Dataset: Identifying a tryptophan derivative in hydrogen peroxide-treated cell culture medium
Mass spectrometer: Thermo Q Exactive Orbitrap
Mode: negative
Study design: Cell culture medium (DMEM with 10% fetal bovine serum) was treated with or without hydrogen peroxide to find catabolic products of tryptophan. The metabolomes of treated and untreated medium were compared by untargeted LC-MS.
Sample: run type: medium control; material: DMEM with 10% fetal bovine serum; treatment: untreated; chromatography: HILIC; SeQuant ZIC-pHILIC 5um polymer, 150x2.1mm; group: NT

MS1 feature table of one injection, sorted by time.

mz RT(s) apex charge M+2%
244.0591 408 3.4e5 1 -
165.0741 409 1.1e6 1 -
147.0442 409 2.2e5 - -
164.0707 411 1.1e7 1 -
160.0606 411 2.7e5 1 -
174.0981 412 2.6e6 - -
89.0383 415 4.0e5 - -
199.0370 416 4.7e5 1 -
89.0231 417 4.7e7 - -
338.0372 417 3.6e5 1 7
89.0383 421 6.5e5 1 11
131.0352 422 5.1e5 - -
148.0506 422 3.4e5 - -
89.0231 423 5.2e7 1 1
187.0412 425 2.1e6 1 -
288.9861 425 4.1e5 - -
154.9464 425 3.2e5 - -
232.9244 425 2.4e5 - -
270.9755 425 2.3e5 - -
172.9571 426 2.0e6 - -
90.0266 426 1.8e6 1 -
186.0448 426 4.8e5 - -
89.0386 427 6.0e5 - -
89.0079 430 5.6e5 - -
91.0289 437 4.8e5 - -
157.0511 437 2.4e5 - -
130.0862 442 1.3e7 1 1
131.0833 442 1.4e6 1 -
137.1034 443 2.2e6 - -
302.9976 445 5.2e5 1 6
129.0312 446 1.3e7 1 -
128.0343 446 1.9e6 - -
151.0133 446 3.1e5 1 -
187.0412 447 4.2e5 - -
91.0290 450 3.8e5 - -
268.0705 456 1.1e6 1 1
267.0735 456 9.3e5 1 12
146.9650 460 2.4e6 - -
209.9485 461 3.3e5 1 11
235.9533 467 7.6e5 - -
